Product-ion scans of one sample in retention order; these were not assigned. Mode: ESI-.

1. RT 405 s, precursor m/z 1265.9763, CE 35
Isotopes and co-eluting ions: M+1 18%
| m/z | Height |
| :-: | :-: |
| 1006.1780 | 7 |
| 1106.0488 | 100 |

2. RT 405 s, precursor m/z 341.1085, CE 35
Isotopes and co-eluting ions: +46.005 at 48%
| m/z | Height |
| :-: | :-: |
| 101.0916 | 8 |
| 161.0983 | 6 |
| 163.9441 | 11 |
| 179.1180 | 100 |
| 231.2521 | 4 |
| 253.2034 | 7 |
| 278.9257 | 13 |
| 295.0602 | 47 |
| 296.3144 | 7 |
| 297.1424 | 17 |
| 313.1492 | 4 |
| 322.9059 | 8 |
| 331.2703 | 7 |
| 331.9521 | 8 |

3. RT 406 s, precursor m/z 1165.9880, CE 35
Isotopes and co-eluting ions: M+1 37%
| m/z | Height |
| :-: | :-: |
| 905.9296 | 9 |
| 1006.0077 | 100 |
| 1150.5210 | 14 |

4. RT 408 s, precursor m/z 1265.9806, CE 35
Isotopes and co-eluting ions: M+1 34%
| m/z | Height |
| :-: | :-: |
| 1005.8877 | 44 |
| 1105.9353 | 100 |
| 1222.2228 | 7 |

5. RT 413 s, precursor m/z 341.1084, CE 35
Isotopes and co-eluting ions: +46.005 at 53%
| m/z | Height |
| :-: | :-: |
| 113.0490 | 22 |
| 119.0795 | 10 |
| 143.1339 | 6 |
| 160.8612 | 6 |
| 163.0896 | 6 |
| 178.9943 | 100 |
| 227.0023 | 5 |
| 250.8689 | 11 |
| 269.3322 | 6 |
| 295.0186 | 94 |
| 296.8201 | 56 |
| 297.7005 | 25 |
| 313.0831 | 11 |
| 322.0904 | 5 |
| 322.9125 | 28 |
| 324.0980 | 9 |

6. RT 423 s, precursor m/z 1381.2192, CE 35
| m/z | Height |
| :-: | :-: |
| 1312.9825 | 100 |

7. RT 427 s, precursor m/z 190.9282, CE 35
| m/z | Height |
| :-: | :-: |
| 85.0128 | 5 |
| 127.1600 | 4 |
| 146.9948 | 100 |

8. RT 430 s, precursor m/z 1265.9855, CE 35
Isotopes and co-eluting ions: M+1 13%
| m/z | Height |
| :-: | :-: |
| 1005.9789 | 25 |
| 1105.8364 | 100 |
| 1247.1387 | 15 |

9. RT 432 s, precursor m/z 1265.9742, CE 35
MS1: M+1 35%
| m/z | Height |
| :-: | :-: |
| 1006.2006 | 16 |
| 1106.0430 | 100 |
| 1121.9384 | 5 |
| 1197.4509 | 30 |

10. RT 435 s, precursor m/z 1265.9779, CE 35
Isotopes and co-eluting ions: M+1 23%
| m/z | Height |
| :-: | :-: |
| 724.0652 | 8 |
| 905.8380 | 39 |
| 1005.9753 | 21 |
| 1056.0186 | 9 |
| 1105.7859 | 100 |

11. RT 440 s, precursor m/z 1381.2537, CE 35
| m/z | Height |
| :-: | :-: |
| 1337.6577 | 100 |

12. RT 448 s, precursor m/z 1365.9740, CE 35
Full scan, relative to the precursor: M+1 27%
| m/z | Height |
| :-: | :-: |
| 1105.8140 | 12 |
| 1205.5911 | 100 |
| 1206.3418 | 59 |
| 1318.9673 | 12 |
| 1345.8281 | 21 |

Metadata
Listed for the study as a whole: Petroselinum crispum, blank sample
MS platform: LTQ-FT (Thermo Fisher Scientific)
Sample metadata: treatment: greenhouse grown, 34S labeled; organism: Petroselinum crispum; tissue: shoot
Data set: LC-MS analysis of parsley
Repository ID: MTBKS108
